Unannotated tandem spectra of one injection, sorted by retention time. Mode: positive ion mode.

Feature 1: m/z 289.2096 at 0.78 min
120.118 42.5, 153.953 100.0, 154.096 100.0, 269.918 77.5

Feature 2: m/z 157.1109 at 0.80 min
100.073 63.7, 116.976 75.0, 137.069 100.0

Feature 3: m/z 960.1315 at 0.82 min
306.829 71.9, 310.379 71.9, 314.725 8.8, 335.319 84.2, 346.969 8.8, 564.722 78.9, 612.912 64.9, 667.769 35.1, 671.954 33.3, 703.814 8.8, 733.797 35.1, 772.836 47.4, 792.735 82.4, 824.913 100.0, 826.028 77.2, 847.024 14.0, 911.300 42.1, 920.715 35.1, 948.502 29.8, 953.918 40.3, 957.978 42.1

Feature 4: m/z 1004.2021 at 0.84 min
328.795 34.4, 386.911 36.5, 433.984 34.4, 470.785 39.6, 473.170 27.1, 474.941 5.2, 515.836 17.7, 566.955 16.7, 573.790 6.2, 669.723 22.9, 700.662 33.3, 717.014 42.7, 732.741 26.0, 733.635 42.7, 765.004 25.0, 791.811 34.4, 923.825 31.2, 935.098 39.6, 943.991 100.0, 944.054 34.4, 944.109 29.2, 944.928 19.8, 944.974 42.7, 945.014 31.2

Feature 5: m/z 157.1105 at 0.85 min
100.882 8.6, 155.100 63.8, 157.108 100.0

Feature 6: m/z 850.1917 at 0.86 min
222.894 16.4, 299.935 14.1, 351.726 6.2, 391.742 18.6, 411.951 23.2, 565.034 30.5, 580.408 6.2, 646.251 18.6, 655.954 5.1, 675.984 18.1, 724.693 8.5, 771.460 18.6, 774.180 26.0, 808.008 100.0, 808.998 19.8, 812.036 11.9

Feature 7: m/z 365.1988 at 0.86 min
195.060 90.9, 203.037 84.1, 271.076 61.4, 305.253 75.0, 307.244 79.6, 326.186 97.7, 338.195 45.5, 342.179 100.0, 363.202 81.8, 363.248 34.1

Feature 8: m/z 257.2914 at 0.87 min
153.122 52.8, 163.156 66.7, 186.935 66.7, 197.071 100.0, 200.177 43.1, 200.918 72.2, 201.900 30.5, 206.033 72.2, 212.918 34.7, 213.916 51.4, 220.215 59.7, 236.934 51.4, 237.185 72.2, 237.213 44.4, 245.200 48.6

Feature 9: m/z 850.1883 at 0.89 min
150.925 21.4, 210.917 46.4, 281.036 34.8, 411.043 36.6, 451.980 28.6, 583.974 21.4, 592.013 37.5, 607.282 23.2, 611.573 28.6, 634.774 33.0, 675.956 7.1, 675.992 33.9, 690.789 41.1, 745.796 18.8, 761.751 31.2, 766.199 30.3, 807.995 100.0, 808.998 83.1, 819.262 20.5, 824.451 27.7, 848.026 27.7

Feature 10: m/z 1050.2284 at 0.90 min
129.051 100.0, 129.149 10.4, 313.358 4.8, 417.390 27.2, 445.857 36.8, 559.925 4.0, 576.719 26.4, 657.830 25.6, 685.004 16.8, 701.083 18.4, 706.682 23.2, 800.155 26.4, 814.720 4.8, 831.782 19.2, 937.130 24.8, 943.982 16.0, 944.096 21.6, 944.986 31.2, 968.279 15.2, 978.231 21.6

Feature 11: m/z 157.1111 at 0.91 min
92.977 100.0, 98.103 37.5, 102.890 62.5, 106.995 75.0, 110.104 63.9, 114.094 84.8, 123.015 66.7, 133.974 48.6, 140.033 57.0, 141.961 52.8, 143.121 45.9

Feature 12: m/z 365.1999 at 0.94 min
181.041 52.5, 281.172 55.9, 283.133 55.9, 306.247 54.2, 317.083 100.0, 317.210 49.2

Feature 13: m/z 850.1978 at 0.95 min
198.055 31.2, 303.234 23.2, 356.832 30.4, 445.747 4.3, 472.002 29.7, 502.890 19.6, 543.977 31.2, 544.980 26.1, 550.393 4.3, 553.880 26.1, 565.544 8.7, 574.023 20.3, 582.959 20.3, 617.722 17.4, 655.984 30.4, 676.979 20.3, 694.484 23.9, 758.274 14.5, 791.805 14.5, 796.002 29.0, 800.779 26.1, 807.992 100.0, 808.594 9.4, 808.927 7.2, 809.063 18.1, 809.991 23.2

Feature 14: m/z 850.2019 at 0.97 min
90.017 49.3, 299.932 41.8, 430.350 15.2, 448.894 59.5, 550.169 50.6, 563.970 43.0, 577.278 45.6, 584.993 35.4, 605.097 56.9, 662.977 45.6, 676.074 40.5, 695.979 30.4, 739.578 59.5, 777.764 7.6, 787.111 38.0, 794.354 43.0, 807.992 100.0, 816.940 21.5, 845.635 19.0, 847.158 21.5

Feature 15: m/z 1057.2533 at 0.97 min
141.118 25.9, 477.741 7.8, 547.323 13.3, 556.847 14.5, 583.747 9.6, 677.326 19.9, 725.223 20.5, 732.751 18.7, 743.190 19.3, 760.352 25.3, 771.156 5.4, 789.993 13.9, 825.004 19.3, 830.784 22.3, 849.404 20.5, 855.606 27.7, 872.026 21.1, 883.139 12.0, 922.991 19.9, 943.987 100.0, 944.071 13.9, 944.985 15.7, 945.016 15.7, 945.043 23.5, 946.995 13.9, 949.457 9.6, 968.668 30.1, 999.646 16.3, 1040.060 24.1

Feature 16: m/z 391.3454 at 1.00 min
103.023 21.8, 145.893 63.6, 149.023 100.0, 251.131 74.6, 278.215 69.1, 298.947 47.3, 309.157 49.1, 329.177 98.2, 347.178 74.6, 366.416 96.4, 373.205 85.4, 386.375 76.4, 389.403 10.9

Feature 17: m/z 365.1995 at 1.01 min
188.997 85.4, 234.226 58.3, 301.135 87.5, 317.182 66.7, 318.313 72.9, 323.132 43.8, 323.883 83.3, 324.166 35.4, 333.718 68.7, 336.912 68.7, 339.220 100.0, 355.087 91.7, 363.266 89.6, 365.202 68.7

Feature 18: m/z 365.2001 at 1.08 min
210.049 80.3, 223.102 100.0, 223.137 33.9, 228.960 82.1, 253.219 100.0, 254.071 75.0, 303.986 82.1, 304.232 57.1, 305.248 85.7, 305.865 41.1, 338.242 57.1, 358.890 60.7, 363.207 57.1

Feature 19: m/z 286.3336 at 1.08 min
187.039 62.2, 203.015 97.7, 233.211 100.0, 270.036 75.6, 284.303 71.1

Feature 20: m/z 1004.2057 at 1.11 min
339.191 10.1, 370.183 4.3, 443.814 21.0, 474.790 30.4, 483.199 30.4, 723.114 25.4, 731.676 16.7, 808.029 23.2, 823.977 32.6, 872.021 9.4, 877.256 4.3, 899.994 18.1, 914.804 23.2, 937.977 15.9, 939.817 22.5, 944.001 100.0, 944.121 22.5, 944.980 29.0, 948.189 8.0, 948.385 8.0, 949.703 18.1, 1001.195 23.9, 1002.007 21.7

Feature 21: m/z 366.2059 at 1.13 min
252.119 100.0, 275.066 84.0

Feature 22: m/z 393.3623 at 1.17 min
122.035 83.7, 149.023 100.0, 291.135 59.2, 312.900 71.4, 329.199 73.5, 354.173 22.4, 370.210 40.8

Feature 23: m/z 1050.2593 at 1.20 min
95.864 17.3, 128.066 23.5, 129.053 100.0, 279.135 15.8, 396.936 10.2, 626.866 18.4, 653.903 14.3, 675.129 15.3, 748.068 20.4, 777.826 16.3, 792.729 9.7, 810.971 9.7, 817.384 18.9, 903.069 23.0, 927.886 12.2, 943.987 23.0, 944.983 12.2, 945.032 21.9, 948.692 11.7, 1005.977 22.4, 1006.999 29.1, 1010.834 15.8

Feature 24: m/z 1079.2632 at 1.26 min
122.879 4.8, 157.055 36.2, 157.085 100.0, 158.089 28.6, 159.066 29.5, 500.756 32.4, 565.961 13.3, 640.796 16.2, 766.925 37.1, 801.545 41.9, 877.868 21.9, 944.014 56.2, 944.077 11.4

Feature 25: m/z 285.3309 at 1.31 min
96.057 96.3, 132.974 92.6, 139.110 61.1, 146.123 70.4, 153.127 87.1, 160.993 77.8, 187.177 64.8, 209.194 75.9, 215.062 55.5, 215.194 83.3, 225.243 55.5, 243.230 100.0, 248.237 77.8, 251.128 64.8, 261.245 72.3, 262.945 61.1, 264.935 83.3, 265.249 75.9, 269.268 85.2, 282.990 53.7, 283.156 74.1, 283.261 42.6

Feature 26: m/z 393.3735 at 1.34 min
149.020 32.7, 150.025 23.6, 223.209 40.0, 232.852 54.5, 293.177 41.8, 310.070 81.8, 327.188 100.0, 329.168 54.5, 349.182 67.3, 366.237 16.4, 367.197 41.8

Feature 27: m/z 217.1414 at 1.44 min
105.036 43.0, 130.961 50.0, 138.953 69.4, 143.140 45.8, 157.956 51.4, 177.009 63.9, 177.213 6.9, 180.960 55.5, 191.146 100.0, 194.946 73.6, 215.027 77.7, 215.037 59.7

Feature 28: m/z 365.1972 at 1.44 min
130.125 65.2, 150.117 71.7, 196.109 10.9, 213.156 10.9, 226.951 95.7, 270.971 91.3, 277.194 80.4, 321.083 84.8, 321.211 82.6, 323.933 89.1, 344.257 100.0, 357.238 82.6

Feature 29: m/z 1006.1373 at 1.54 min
397.903 46.1, 530.031 36.3, 712.319 29.4, 765.009 8.8, 775.757 29.4, 825.547 28.4, 860.238 20.6, 872.173 9.8, 879.702 38.2, 922.006 29.4, 943.984 100.0, 944.995 37.3, 946.017 27.4, 953.871 7.8

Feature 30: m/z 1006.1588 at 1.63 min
372.383 5.4, 495.784 17.4, 515.177 23.4, 559.831 5.4, 560.772 13.6, 566.382 10.9, 573.966 15.8, 644.658 21.7, 731.137 17.4, 764.762 27.2, 923.057 13.0, 943.987 100.0, 944.089 13.6, 945.005 31.0, 945.135 21.7, 945.985 22.3, 953.057 4.9

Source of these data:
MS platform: maXis
Preparation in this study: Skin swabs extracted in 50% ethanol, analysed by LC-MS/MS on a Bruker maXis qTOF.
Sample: run type: standard; material: beauty product
Dataset: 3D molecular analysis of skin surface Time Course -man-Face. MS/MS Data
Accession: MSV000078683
